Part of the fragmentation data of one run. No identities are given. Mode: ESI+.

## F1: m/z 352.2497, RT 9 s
59.0606; 0.05
74.0979; 1.00
88.1196; 0.05
279.0819; 0.07
317.2137; 0.03
334.2139; 0.05

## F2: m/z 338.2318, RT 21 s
59.0630; 1.00
60.0662; 0.21
60.0829; 0.22
88.1149; 0.05
149.0224; 0.08
205.0847; 0.05
279.0911; 0.06
280.1014; 0.05
303.1341; 0.06
320.1503; 0.07
321.1623; 0.05
321.1938; 0.09
321.2356; 0.06
321.2736; 0.05

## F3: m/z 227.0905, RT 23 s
62.9838; 0.14
122.9451; 0.02
124.9213; 0.07
138.0293; 0.03
142.9306; 0.20
144.9841; 0.14
166.9850; 0.02
167.0087; 0.05
167.0596; 0.03
169.0592; 0.03
186.0745; 0.04
209.0062; 0.04
209.1158; 0.04
227.0893; 1.00

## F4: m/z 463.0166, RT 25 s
135.0030; 0.53
186.9950; 0.06
217.0078; 0.07
217.0820; 0.09
299.0079; 1.00
299.0799; 0.05
299.1258; 0.05
381.0448; 0.03
381.0815; 0.07
403.1027; 0.03
463.0153; 0.52

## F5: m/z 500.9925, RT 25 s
104.9932; 0.15
172.9846; 0.06
186.9955; 0.60
254.9830; 0.29
254.9977; 0.08
268.9971; 0.84
336.9761; 0.06
336.9999; 0.04
351.0014; 0.06
418.9912; 0.42
432.9954; 0.09
433.0155; 0.04
440.9841; 0.04
500.9934; 1.00

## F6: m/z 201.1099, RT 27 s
88.1122; 0.49
95.0870; 0.02
98.9760; 0.12
99.9758; 0.02
99.9842; 0.03
139.9962; 0.03
140.1499; 0.02
141.0532; 0.18
159.9704; 0.04
183.0978; 0.06
201.1098; 1.00

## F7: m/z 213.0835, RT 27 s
79.0536; 0.07
85.0363; 0.15
100.1076; 0.24
100.1153; 0.39
127.0847; 1.00
149.0956; 0.20
196.0950; 0.45

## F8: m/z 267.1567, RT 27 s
98.9849; 0.06
104.9962; 0.04
121.0662; 0.08
145.1258; 0.02
147.0655; 0.02
154.1182; 0.02
164.9495; 0.03
184.9718; 0.02
207.1382; 0.03
211.1125; 0.04
249.1096; 0.02
249.1363; 0.03
249.2093; 0.02
267.1559; 1.00

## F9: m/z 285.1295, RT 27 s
165.0780; 0.12
171.0728; 0.07
181.0091; 0.06
181.0249; 0.08
202.9677; 0.09
203.0713; 0.07
207.1375; 0.06
211.0971; 0.06
225.0522; 0.16
229.1076; 0.06
243.1406; 0.07
267.1642; 0.14
268.1417; 0.18
285.1333; 1.00

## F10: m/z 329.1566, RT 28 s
59.0641; 0.14
98.9837; 0.24
128.9531; 0.10
174.9995; 0.07
229.1024; 0.18
246.9342; 0.13
246.9972; 0.33
247.1243; 0.15
247.1429; 0.09
250.9969; 0.18
252.9951; 0.17
262.9724; 0.11
294.2098; 0.10
329.1561; 1.00

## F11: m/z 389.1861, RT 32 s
105.0711; 0.39
106.0737; 0.22
107.0784; 0.06
111.0954; 0.03
121.0626; 0.07
122.0682; 0.04
123.0702; 0.03
129.0501; 0.03
263.0132; 0.04
269.1252; 0.07
282.1053; 0.06
345.0237; 0.03
371.1804; 0.03
389.1830; 1.00

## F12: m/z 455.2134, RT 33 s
69.0470; 0.32
105.0664; 0.03
387.1903; 0.04
395.1950; 0.05
414.2650; 0.04
455.2151; 1.00

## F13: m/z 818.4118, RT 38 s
119.0860; 0.08
281.1368; 0.04
387.1797; 0.26
404.2064; 0.16
415.2106; 1.00
432.2366; 0.52
818.4119; 0.40

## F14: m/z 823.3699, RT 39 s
409.1609; 0.32
437.1928; 1.00
823.3624; 0.43

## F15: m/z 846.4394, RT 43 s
119.0854; 0.07
135.0803; 0.03
281.1371; 0.06
415.2117; 1.00
432.2386; 0.42
846.4384; 0.45

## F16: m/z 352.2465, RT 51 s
59.0652; 0.05
74.0982; 1.00
88.1096; 0.03
149.0251; 0.06
291.9739; 0.04
335.2000; 0.07
335.2344; 0.03
335.2945; 0.05
352.2441; 0.69

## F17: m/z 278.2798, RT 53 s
98.9703; 0.16
98.9780; 0.37
149.0238; 0.62
158.0130; 1.00
169.0885; 0.14
205.0879; 0.15
218.0335; 0.34
218.0763; 0.36
237.0021; 0.13
261.1331; 0.33
261.2005; 0.33
261.2129; 0.26
261.2274; 0.17
261.2443; 0.09

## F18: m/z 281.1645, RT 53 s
121.0284; 0.05
149.0237; 0.57
150.0265; 0.75
151.0275; 1.00
205.0825; 0.08
206.0889; 0.12
207.0899; 0.21
281.1642; 0.32

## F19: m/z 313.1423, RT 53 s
59.0632; 0.03
91.0554; 0.76
149.0237; 1.00
205.0856; 0.33
239.0739; 0.06
271.9454; 0.04
313.1439; 0.65

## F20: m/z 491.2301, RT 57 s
59.0633; 0.19
317.0137; 0.01
340.8883; 0.02
368.8687; 0.01
394.3539; 0.03
413.2373; 0.01
428.8570; 0.01
429.0025; 0.01
429.0441; 0.01
456.3318; 0.01
472.8381; 0.02
472.8773; 0.04
489.6533; 0.01
491.2329; 1.00

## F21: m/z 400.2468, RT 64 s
74.0963; 0.03
88.0742; 0.05
88.1132; 1.00
383.3331; 0.03
400.2499; 0.65

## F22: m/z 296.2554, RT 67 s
149.0234; 1.00
205.0859; 0.18
279.1588; 0.25
296.2564; 0.25

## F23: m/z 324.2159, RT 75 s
113.0565; 0.06
123.0845; 0.04
149.0218; 0.44
205.0877; 0.23
262.9879; 0.06
279.1006; 0.06
279.1592; 0.38
282.9694; 0.06
289.1593; 0.04
289.1923; 0.04
289.2049; 0.07
307.2045; 0.14
307.2486; 0.08
324.2188; 1.00

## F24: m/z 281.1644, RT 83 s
121.0248; 0.03
122.0297; 0.04
149.0230; 0.49
150.0256; 0.74
151.0275; 1.00
205.0858; 0.05
206.0883; 0.08
207.0928; 0.21
281.1654; 0.27

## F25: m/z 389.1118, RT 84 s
111.0925; 0.11
129.0509; 0.12
133.0844; 0.14
149.0446; 0.58
207.0317; 0.98
223.0640; 1.00
263.0150; 0.23
281.0506; 0.67
297.0840; 0.38
355.0718; 0.13
371.1094; 0.10
371.2454; 0.10
372.2782; 0.08
389.1172; 0.58

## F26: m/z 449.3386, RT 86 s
59.0627; 0.25
88.1143; 0.07
171.1523; 0.03
300.9647; 0.01
387.1035; 0.04
414.2916; 0.03
431.2636; 0.02
432.2681; 0.03
449.3380; 1.00

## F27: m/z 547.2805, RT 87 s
59.0629; 0.12
209.1134; 0.01
248.2096; 0.01
269.1237; 0.01
269.2183; 0.01
292.2380; 0.01
336.2585; 0.02
404.2381; 0.01
424.8495; 0.01
466.9218; 0.01
502.9922; 0.01
530.3688; 0.06
530.4034; 0.02
547.2819; 1.00

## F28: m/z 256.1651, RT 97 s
59.0502; 0.11
88.0409; 0.05
89.0611; 0.06
105.0340; 0.33
113.9507; 0.12
127.0841; 0.07
154.9776; 0.37
155.0019; 0.05
163.0746; 1.00
195.9577; 0.08
214.1526; 0.08
214.9999; 0.08
239.1256; 0.31
239.1469; 0.72

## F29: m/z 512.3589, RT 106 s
89.0620; 0.01
124.9991; 0.01
177.1097; 0.01
184.0725; 0.32
185.0755; 0.16
186.0770; 0.09
327.1996; 0.03
327.2872; 0.03
407.2570; 0.01
452.2201; 0.01
494.3520; 0.03
495.3885; 0.05
512.3607; 1.00

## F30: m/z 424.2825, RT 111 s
155.0095; 0.32
239.1496; 0.04
253.2542; 0.09
407.2565; 1.00
407.3364; 0.09
424.2822; 0.43

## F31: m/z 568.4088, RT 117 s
184.0731; 0.11
492.3420; 0.07
510.3543; 1.00
568.4081; 0.15

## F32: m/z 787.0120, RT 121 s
473.2652; 0.18
532.3362; 1.00
787.0104; 0.31

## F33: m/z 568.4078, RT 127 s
184.0731; 0.12
492.3437; 0.05
510.3556; 1.00
568.4051; 0.17

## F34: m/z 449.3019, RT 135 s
59.0625; 1.00
171.1469; 0.05
301.1439; 0.04
449.3036; 0.84

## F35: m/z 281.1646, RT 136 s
121.0268; 0.06
122.0321; 0.04
123.0353; 0.04
149.0228; 0.55
150.0266; 0.86
151.0282; 1.00
205.0921; 0.04
206.0894; 0.07
207.0914; 0.16
281.1640; 0.33

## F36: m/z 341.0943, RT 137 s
59.0625; 0.05
91.0512; 0.01
151.0569; 0.03
165.0651; 0.04
172.9811; 0.04
214.9551; 0.01
215.0203; 0.06
228.0983; 0.05
229.0506; 0.07
239.9748; 0.04
265.0739; 0.10
341.0928; 1.00

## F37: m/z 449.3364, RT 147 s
59.0630; 0.54
88.1089; 0.02
171.1488; 0.05
301.1446; 0.04
327.0309; 0.03
370.9417; 0.02
449.3405; 1.00

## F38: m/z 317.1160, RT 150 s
59.0643; 0.03
88.1117; 0.02
98.9752; 0.03
128.9534; 0.03
174.0703; 0.02
214.9451; 0.02
256.9644; 0.36
257.9623; 0.02
258.2537; 0.01
282.2512; 0.05
298.8963; 0.01
299.1975; 0.02
299.2805; 0.03
317.1168; 1.00

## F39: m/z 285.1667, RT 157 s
142.0895; 0.17
155.0276; 0.03
155.0362; 0.05
181.0222; 0.02
184.0928; 0.07
201.1195; 0.09
201.1600; 0.05
229.0891; 0.04
266.8761; 0.06
267.2082; 0.06
285.1662; 1.00

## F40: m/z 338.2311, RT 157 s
59.0640; 1.00
60.0657; 0.22
60.0846; 0.13
149.0209; 0.07
217.9421; 0.05
321.3067; 0.04

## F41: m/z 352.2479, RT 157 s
59.0620; 0.06
74.0981; 1.00
149.0204; 0.04
279.0951; 0.10
352.2513; 0.67

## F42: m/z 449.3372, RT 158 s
59.0635; 0.56
171.1477; 0.02
389.0168; 0.03
431.2617; 0.04
449.3356; 1.00

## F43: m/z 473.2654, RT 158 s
59.0645; 0.19
88.1111; 0.01
181.0839; 0.01
301.1391; 0.10
332.8580; 0.03
391.1764; 0.06
410.9196; 0.01
412.8775; 0.05
412.9377; 0.04
413.2791; 0.02
473.2661; 1.00

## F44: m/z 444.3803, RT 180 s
59.0630; 0.32
102.1282; 0.01
185.1163; 0.03
301.1407; 0.01
310.2220; 0.01
311.2913; 0.01
324.2227; 0.01
427.3219; 0.01
427.3780; 0.05
444.3787; 1.00

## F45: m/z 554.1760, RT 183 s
207.0321; 0.07
223.0644; 0.20
266.9998; 0.14
281.0497; 0.17
297.0828; 0.06
341.0201; 0.04
355.0695; 0.63
371.1019; 1.00
519.1400; 0.06
537.1506; 0.10
554.1750; 0.36

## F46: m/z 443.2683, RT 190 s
309.2088; 0.98
383.2456; 0.12
443.2671; 1.00

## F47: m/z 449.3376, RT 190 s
59.0630; 0.56
104.9934; 0.10
315.2284; 0.04
367.2838; 0.97
389.2618; 0.26
449.3351; 1.00

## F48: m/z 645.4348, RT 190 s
301.1406; 1.00
367.2809; 0.12
645.4338; 0.23

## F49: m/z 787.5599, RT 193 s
309.2094; 0.13
383.2460; 0.07
401.2550; 0.04
443.2662; 0.72
635.4944; 0.07
653.4999; 0.06
727.5367; 0.32
787.5583; 1.00

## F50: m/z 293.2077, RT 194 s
88.1158; 0.02
95.0882; 0.01
102.1285; 0.07
149.0249; 0.05
181.0527; 0.02
192.1466; 0.02
209.1172; 0.04
233.0831; 0.02
237.1117; 0.07
256.9772; 0.02
265.2191; 0.03
275.1297; 0.01
276.1561; 0.01
293.2089; 1.00

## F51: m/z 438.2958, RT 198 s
112.9999; 0.12
169.0248; 0.62
173.0414; 0.05
239.1526; 0.06
261.0435; 0.07
262.0484; 0.09
285.1693; 0.10
377.1316; 0.06
378.1296; 0.34
397.2934; 0.45
403.2986; 0.04
421.2703; 1.00
421.3474; 0.14
438.2953; 0.41

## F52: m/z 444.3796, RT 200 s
59.0627; 0.33
88.1146; 0.02
102.1292; 0.02
185.1152; 0.04
309.2079; 0.03
310.2124; 0.08
384.2372; 0.02
384.2574; 0.03
403.3054; 0.02
409.3379; 0.03
427.2875; 0.03
427.3417; 0.03
427.3849; 0.09
444.3790; 1.00

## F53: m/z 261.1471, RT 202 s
98.9758; 1.00
99.9808; 0.30
140.0015; 0.36
141.0086; 0.20
158.9963; 0.53
159.0325; 0.28
160.0059; 0.19
160.0358; 0.38
188.1584; 0.08
201.0356; 0.15
201.0672; 0.11
220.0436; 0.09
242.9623; 0.08
244.1484; 0.12

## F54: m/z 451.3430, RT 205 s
59.0630; 0.36
60.0649; 0.09
60.0845; 0.03
88.1132; 0.02
149.0283; 0.01
173.0748; 0.05
301.1429; 0.02
390.9235; 0.03
391.1956; 0.02
391.2068; 0.02
392.1677; 0.01
392.2862; 0.04
415.2954; 0.02
451.3443; 1.00

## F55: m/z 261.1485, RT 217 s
98.9768; 1.00
99.9804; 0.31
140.0117; 0.06
141.0021; 0.19
158.9988; 0.24
159.0332; 0.34
159.9955; 0.31
160.0378; 0.14
200.0613; 0.30
201.0612; 0.23

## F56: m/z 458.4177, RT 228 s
88.1133; 0.75
121.0635; 0.11
153.0190; 0.16
165.0903; 0.10
285.1808; 0.09
291.2311; 0.12
315.1807; 0.46
397.2856; 0.11
398.2973; 0.58
423.3240; 0.21
423.3758; 0.08
441.2132; 0.13
441.3236; 1.00
458.4200; 0.55

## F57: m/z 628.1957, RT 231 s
207.0322; 0.04
223.0629; 0.23
241.0740; 0.03
266.9992; 0.14
281.0500; 0.14
297.0826; 0.08
341.0180; 0.16
355.0702; 0.80
371.1007; 1.00
429.0883; 0.14
445.1190; 0.27
593.1576; 0.09
611.1686; 0.06
628.1932; 0.84

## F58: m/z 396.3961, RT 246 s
59.0624; 1.00
118.0856; 0.04
118.1220; 0.09
295.1947; 0.16
378.1317; 0.05
379.3684; 0.05
396.3940; 1.00

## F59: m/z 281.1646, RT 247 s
121.0266; 0.05
122.0302; 0.04
123.0323; 0.05
149.0238; 0.64
150.0270; 0.87
151.0286; 1.00
205.0888; 0.06
206.0878; 0.10
207.0922; 0.26
281.1651; 0.36

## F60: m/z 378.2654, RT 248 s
57.0726; 0.06
83.0877; 0.09
88.1136; 0.10
100.1129; 0.77
149.0183; 0.06
261.0375; 0.04
262.0407; 0.06
296.9993; 0.06
318.0079; 0.05
337.2040; 0.05
343.2085; 0.20
343.3157; 0.07
361.3155; 0.20
378.2698; 1.00

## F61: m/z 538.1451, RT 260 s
207.0322; 0.35
223.0636; 1.00
281.0519; 0.81
297.0819; 0.11
299.0608; 0.20
503.1063; 0.10
521.1176; 0.50
538.1447; 0.48

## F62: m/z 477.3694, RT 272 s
59.0631; 0.37
86.0722; 0.01
376.2922; 0.02
391.2817; 0.01
436.3118; 0.06
442.3245; 0.02
460.2778; 0.03
477.3691; 1.00

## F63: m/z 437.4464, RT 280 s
88.1131; 0.40
149.0237; 0.18
150.0287; 0.10
217.0522; 0.16
235.0609; 0.07
261.0432; 0.33
276.1672; 0.06
350.3481; 0.12
377.1250; 1.00
377.2053; 0.07
378.1310; 0.06
392.2855; 0.23
420.3212; 0.39
437.4475; 0.43

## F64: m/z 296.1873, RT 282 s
149.0235; 1.00
205.0860; 0.20
279.1592; 0.25

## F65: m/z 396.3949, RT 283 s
59.0642; 0.45
88.1134; 0.04
118.0844; 0.07
118.0916; 0.03
118.1230; 0.05
295.1919; 0.15
379.3070; 0.05
379.3335; 0.12
396.3955; 1.00

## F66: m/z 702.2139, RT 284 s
207.0308; 0.03
223.0627; 0.10
266.9997; 0.08
281.0499; 0.13
297.0831; 0.07
341.0153; 0.21
355.0692; 0.47
371.1002; 0.50
429.0893; 0.38
445.1184; 0.37
519.1322; 0.03
651.1394; 0.03
667.1765; 0.14
702.2115; 1.00

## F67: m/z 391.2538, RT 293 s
71.0873; 0.03
113.1329; 0.03
149.0234; 1.00
167.0339; 0.15
279.1591; 0.10

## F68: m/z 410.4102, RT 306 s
59.0634; 0.31
132.1387; 0.34
149.0241; 0.32
150.0276; 0.52
151.0286; 0.19
169.0444; 0.04
280.1722; 0.08
281.1694; 0.06
352.3522; 0.07
393.1949; 0.03
393.2885; 0.77
393.3390; 0.04
393.3712; 0.05
410.4101; 1.00

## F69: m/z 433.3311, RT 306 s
59.0639; 0.20
71.0887; 0.20
85.1012; 0.18
119.0844; 0.22
127.1512; 0.11
149.0236; 1.00
275.1584; 0.14
289.1832; 0.37
293.1792; 0.13
301.1475; 0.15
392.0928; 0.19
415.2458; 0.12
416.1969; 0.12
416.2133; 0.58

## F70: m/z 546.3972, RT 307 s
121.0651; 0.02
133.0852; 0.03
165.0954; 0.03
209.1194; 0.02
247.2127; 0.03
291.2238; 0.04
291.2352; 0.03
335.2743; 0.03
403.2259; 0.06
505.2307; 0.04
511.4297; 0.04
529.3552; 0.10
529.3844; 0.11
546.3964; 1.00

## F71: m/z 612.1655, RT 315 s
207.0314; 0.14
223.0626; 0.29
265.0182; 0.03
266.9989; 0.06
281.0502; 1.00
297.0829; 0.63
299.0591; 0.09
355.0695; 0.92
371.1010; 0.08
373.0790; 0.10
595.1321; 0.27
612.1642; 0.92

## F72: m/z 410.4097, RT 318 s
59.0629; 0.32
88.1142; 0.02
132.1379; 0.26
149.0226; 0.29
150.0271; 0.23
151.0276; 0.17
167.0311; 0.04
168.0369; 0.04
169.0395; 0.03
280.1553; 0.02
281.1698; 0.03
352.3629; 0.05
393.2903; 0.59
410.4092; 1.00

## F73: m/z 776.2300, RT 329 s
223.0626; 0.04
266.9978; 0.04
281.0505; 0.11
297.0814; 0.05
341.0169; 0.10
355.0696; 0.26
371.1006; 0.31
389.1099; 0.02
429.0879; 0.15
445.1185; 0.17
503.1056; 0.11
519.1345; 0.04
741.1921; 0.14
776.2303; 1.00

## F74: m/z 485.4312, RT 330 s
59.0635; 0.31
425.2097; 0.03
485.4251; 1.00

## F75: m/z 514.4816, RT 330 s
59.0607; 0.02
88.0831; 0.03
88.1138; 0.40
100.1123; 0.03
212.2423; 0.02
247.1324; 0.02
413.2535; 0.05
413.2683; 0.15
497.3924; 0.09
514.4781; 1.00

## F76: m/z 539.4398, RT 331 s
59.0632; 0.23
88.1131; 0.09
208.1345; 0.01
261.0945; 0.01
261.1131; 0.03
452.3958; 0.03
453.2517; 0.04
481.2702; 0.03
522.3975; 0.02
522.4230; 0.02
522.5344; 0.01
539.4397; 1.00

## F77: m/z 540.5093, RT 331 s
59.0629; 0.30
60.0656; 0.01
60.0821; 0.01
88.1134; 0.10
149.0986; 0.02
189.0923; 0.01
191.1081; 0.05
253.1241; 0.03
264.2743; 0.03
452.4266; 0.01
480.3408; 0.01
505.3080; 0.02
523.4112; 0.08
540.5129; 1.00

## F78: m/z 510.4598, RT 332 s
59.0627; 0.20
119.0311; 0.02
182.1181; 0.03
184.0712; 0.06
205.0813; 0.01
452.4086; 0.02
469.3278; 0.11
469.3573; 0.02
492.3366; 0.01
493.3870; 0.01
493.4506; 0.01
510.4607; 1.00

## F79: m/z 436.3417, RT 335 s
88.1119; 0.02
149.0229; 0.33
167.0339; 0.07
261.0392; 0.03
261.1493; 0.03
279.1595; 0.07
377.1244; 0.15
391.2822; 0.34
395.0993; 0.05
408.4264; 0.03
419.3249; 0.15
419.3663; 0.03
419.3839; 0.03
436.3418; 1.00

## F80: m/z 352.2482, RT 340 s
74.0981; 1.00
86.0972; 0.05
279.0943; 0.04
292.1595; 0.03
352.2484; 0.69

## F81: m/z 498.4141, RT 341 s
165.0902; 0.68
193.0834; 0.21
211.0961; 0.31
372.9728; 0.11
463.3770; 1.00
481.4020; 0.08
498.4136; 0.54

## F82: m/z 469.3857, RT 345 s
88.1125; 0.07
113.1367; 0.05
199.0922; 0.04
240.2213; 0.04
253.2913; 0.29
283.1726; 0.10
329.1758; 0.08
353.3103; 0.09
382.3285; 0.06
411.2209; 0.04
411.2968; 0.06
428.2810; 0.04
452.3872; 0.09
469.3917; 1.00

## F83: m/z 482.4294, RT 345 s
59.0635; 0.17
88.1119; 0.03
169.9905; 0.02
195.0924; 0.03
212.1218; 0.03
279.1486; 0.01
414.2791; 0.03
441.2965; 0.12
441.3283; 0.03
464.2954; 0.02
464.4095; 0.06
465.3620; 0.02
465.3785; 0.10
482.4315; 1.00

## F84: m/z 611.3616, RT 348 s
387.1044; 0.03
443.1764; 0.08
499.2395; 0.68
555.2957; 0.28
555.3254; 0.05
611.3616; 1.00

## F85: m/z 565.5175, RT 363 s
109.1051; 0.01
120.9958; 0.02
175.1297; 0.02
193.0116; 0.01
239.2372; 0.02
286.1663; 0.02
287.1739; 0.01
290.1841; 0.01
309.2305; 0.01
505.2714; 0.01
548.3356; 0.02
548.3986; 0.05
548.4222; 0.02
565.5167; 1.00

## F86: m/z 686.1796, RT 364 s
149.0247; 0.03
207.0333; 0.04
223.0656; 0.09
266.9994; 0.05
279.1650; 0.03
281.0505; 0.21
297.0807; 0.08
341.0198; 0.04
355.0686; 0.52
371.0996; 0.31
373.0802; 0.05
391.2836; 0.09
429.0891; 0.12
686.1825; 1.00

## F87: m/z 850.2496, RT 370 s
223.0632; 0.02
266.9984; 0.02
281.0509; 0.06
297.0821; 0.02
341.0178; 0.06
355.0702; 0.24
371.1010; 0.21
429.0884; 0.10
445.1192; 0.13
503.1080; 0.04
519.1388; 0.03
577.1262; 0.02
815.2119; 0.11
850.2470; 1.00

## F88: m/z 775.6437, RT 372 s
184.0729; 0.20
717.5880; 1.00
775.6420; 0.18

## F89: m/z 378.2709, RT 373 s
55.0604; 0.02
83.0901; 0.04
100.1123; 0.23
162.9474; 0.08
184.0758; 0.04
222.0157; 0.02
264.2691; 0.12
297.0022; 0.02
343.2168; 0.05
361.2291; 0.03
369.2681; 0.14
378.2723; 1.00

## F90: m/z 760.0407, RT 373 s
378.2745; 0.01
534.5121; 0.02
556.5051; 0.08
579.5379; 0.48
680.5080; 0.10
715.4468; 0.04
716.5327; 0.08
760.0401; 1.00

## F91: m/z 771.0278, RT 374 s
554.2120; 0.05
554.2303; 0.05
579.5353; 0.77
580.5401; 0.37
580.5732; 0.05
581.5074; 0.09
581.5412; 1.00
582.5167; 0.05
592.3911; 0.12
727.5049; 0.31
739.5666; 0.14
753.5325; 0.09
753.5472; 0.14
771.0369; 0.76

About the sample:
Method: positive mode
Run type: standard
Material: lipid standards
Title: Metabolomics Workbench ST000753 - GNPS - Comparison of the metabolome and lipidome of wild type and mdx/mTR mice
